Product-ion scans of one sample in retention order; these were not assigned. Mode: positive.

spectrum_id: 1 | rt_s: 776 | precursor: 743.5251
Product m/z, abundance
117.090, 27.6
175.133, 32.3
186.123, 28.7
233.173, 23.9
351.224, 40.3
380.246, 66.3
380.745, 19.4
389.250, 46.4
409.270, 76.8
409.772, 39.2
438.287, 82.2
438.788, 50.0
447.291, 55.3
467.310, 100.0
467.811, 53.2
496.330, 83.5
496.833, 46.9
505.337, 47.1
525.350, 59.9
525.850, 38.4
554.374, 58.3
554.873, 21.4
563.374, 31.7
583.392, 40.7
583.895, 21.7
612.415, 20.2
621.414, 41.5
622.423, 21.9
679.458, 41.5
725.495, 53.6
725.833, 56.6
726.159, 43.1
726.498, 21.1
737.504, 51.9
END

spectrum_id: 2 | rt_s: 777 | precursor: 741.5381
Product m/z, abundance
117.092, 25.8
175.134, 19.0
273.184, 19.1
313.198, 19.4
342.220, 18.0
351.226, 34.5
371.240, 25.5
380.246, 54.8
380.750, 26.6
389.252, 45.0
409.264, 60.7
409.767, 34.8
438.288, 95.9
438.791, 68.4
447.293, 62.5
467.310, 100.0
467.811, 61.2
468.313, 23.1
496.329, 73.7
496.831, 55.0
505.335, 33.7
525.349, 65.2
525.854, 32.6
526.353, 20.9
554.371, 55.1
554.876, 26.0
563.370, 20.3
583.394, 32.4
583.892, 29.9
612.417, 27.0
612.919, 22.1
621.418, 44.4
679.461, 43.6
680.466, 17.8
737.500, 44.9
738.503, 19.8
END

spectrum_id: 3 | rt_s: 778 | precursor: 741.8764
Product m/z, abundance
117.091, 19.8
186.123, 25.6
342.218, 21.2
351.227, 27.1
371.241, 24.1
380.248, 66.8
380.747, 30.3
389.250, 47.9
409.267, 79.3
409.768, 37.7
438.287, 68.8
438.790, 49.2
439.290, 20.5
447.294, 43.2
448.297, 18.8
467.310, 89.2
467.810, 47.9
468.309, 27.2
496.332, 100.0
496.831, 42.5
497.336, 19.0
505.335, 40.0
525.352, 64.5
525.853, 42.6
526.360, 22.0
554.370, 56.2
554.872, 31.8
563.376, 34.3
583.392, 42.9
583.894, 22.8
612.411, 22.8
621.420, 34.9
641.432, 18.7
679.462, 55.1
737.503, 63.0
738.507, 22.8
END

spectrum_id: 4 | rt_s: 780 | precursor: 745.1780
Product m/z, abundance
117.092, 0.9
157.104, 0.6
175.132, 0.7
186.125, 0.7
351.223, 0.8
371.240, 0.6
380.246, 1.3
380.751, 0.7
389.251, 1.1
409.268, 2.0
409.769, 0.9
438.288, 2.4
438.791, 1.0
447.292, 1.5
467.309, 1.9
467.810, 1.6
496.329, 2.4
496.833, 1.1
505.334, 1.1
525.351, 1.6
525.853, 1.2
554.373, 1.4
554.871, 0.8
563.378, 1.0
583.392, 1.3
583.893, 0.6
612.415, 0.7
621.417, 1.2
622.424, 0.5
679.461, 1.4
725.495, 0.6
725.829, 0.6
737.500, 1.5
738.505, 0.6
745.178, 100.0
END

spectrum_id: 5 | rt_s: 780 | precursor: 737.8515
Product m/z, abundance
117.091, 25.4
157.104, 17.2
157.124, 14.3
175.134, 25.6
186.124, 18.7
233.174, 20.0
313.198, 22.3
342.223, 16.6
351.226, 21.1
351.728, 15.7
371.242, 19.1
380.245, 48.5
380.749, 19.1
389.251, 41.5
409.268, 74.7
409.769, 29.3
437.282, 14.0
438.288, 100.0
438.791, 29.3
447.290, 45.0
467.308, 80.3
467.809, 53.8
468.317, 17.0
496.329, 89.5
496.827, 27.7
505.332, 35.7
525.353, 63.6
525.850, 26.2
554.374, 44.8
554.871, 18.6
563.374, 25.6
583.390, 31.0
583.891, 14.4
612.414, 23.3
621.413, 19.5
679.458, 30.5
END

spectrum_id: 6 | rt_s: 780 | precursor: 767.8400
Product m/z, abundance
744.844, 83.3
745.177, 100.0
745.512, 67.4
745.847, 29.0
746.178, 14.4
746.516, 4.0
END

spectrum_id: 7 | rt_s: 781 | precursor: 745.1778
Product m/z, abundance
117.091, 0.8
157.104, 0.6
175.134, 0.6
186.124, 0.7
233.173, 0.5
313.197, 0.7
351.225, 0.6
380.245, 1.4
380.750, 0.7
389.250, 1.0
409.267, 2.4
409.768, 0.8
438.288, 2.3
438.789, 1.3
447.293, 1.3
467.309, 2.7
467.811, 1.2
496.331, 2.1
496.831, 1.3
505.333, 1.0
525.352, 1.9
525.854, 1.1
554.370, 1.7
554.870, 0.8
563.378, 1.0
583.388, 0.7
583.890, 0.6
612.413, 0.8
621.418, 1.3
679.460, 1.5
680.463, 0.6
737.503, 1.8
738.504, 0.5
745.178, 100.0
END

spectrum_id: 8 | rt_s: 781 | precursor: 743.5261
Product m/z, abundance
117.091, 26.6
175.134, 24.4
186.122, 23.6
313.198, 24.9
351.225, 36.1
371.241, 24.3
380.245, 56.9
389.249, 51.2
409.267, 85.0
409.768, 38.3
438.288, 93.1
438.788, 41.8
447.293, 55.8
467.309, 87.2
467.809, 56.3
468.312, 27.1
496.329, 100.0
496.833, 51.1
505.336, 51.1
525.351, 69.7
525.852, 57.1
554.373, 65.0
554.871, 36.4
563.377, 40.2
583.390, 30.3
583.895, 23.3
612.413, 21.5
621.421, 38.2
679.459, 48.7
680.463, 21.2
737.503, 56.2
738.505, 26.6
END

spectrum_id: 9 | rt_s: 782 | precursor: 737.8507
Product m/z, abundance
117.091, 26.5
157.104, 20.3
175.131, 27.1
186.126, 16.1
233.175, 14.2
313.199, 25.7
322.201, 12.8
342.217, 12.6
351.223, 22.3
351.726, 16.6
371.239, 18.0
380.248, 63.7
380.748, 11.4
389.251, 26.5
409.265, 77.3
409.770, 30.0
438.288, 81.7
438.791, 36.3
447.293, 41.1
467.309, 100.0
467.807, 26.7
468.312, 13.0
496.329, 75.0
496.832, 34.6
505.334, 28.1
525.350, 46.3
525.851, 26.8
554.372, 41.3
554.878, 21.8
563.378, 19.2
583.395, 29.5
583.891, 15.2
612.417, 16.1
612.915, 11.3
621.418, 24.1
679.461, 28.9
END

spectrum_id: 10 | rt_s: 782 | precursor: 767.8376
Product m/z, abundance
744.842, 80.7
745.177, 100.0
745.510, 65.1
745.847, 32.6
746.173, 14.3
746.512, 4.0
END

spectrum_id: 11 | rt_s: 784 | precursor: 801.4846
Product m/z, abundance
744.842, 92.0
745.178, 100.0
745.511, 71.5
745.845, 31.9
746.178, 9.9
END

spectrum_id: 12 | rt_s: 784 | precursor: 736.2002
Product m/z, abundance
117.091, 29.8
157.104, 15.5
157.120, 17.9
175.133, 30.3
186.123, 31.8
233.174, 21.5
313.198, 27.4
322.205, 16.1
342.220, 15.4
351.224, 28.0
371.241, 16.7
380.245, 65.7
380.747, 20.8
389.250, 35.7
409.266, 85.9
409.769, 36.7
437.277, 14.6
438.288, 100.0
438.791, 30.2
447.291, 30.6
467.309, 91.4
467.811, 38.4
496.329, 67.4
496.833, 32.1
505.338, 32.3
525.350, 59.2
525.852, 33.0
554.370, 43.0
554.874, 24.4
563.377, 18.6
583.395, 25.1
583.890, 20.9
612.413, 18.7
621.426, 18.0
641.438, 16.6
679.463, 19.6
END

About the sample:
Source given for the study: food metagenome
MS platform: maXis
Run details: method: C18 reverse phase UHPLC, ESI positive, Bruker maXis impact HD; extract: ethanol-water (19:1); setting: solid material, frozen; material: Vegetable_chips_NFS; food category: food_source_complex
Dataset: GFOP - Food - Beverage - Data set 1
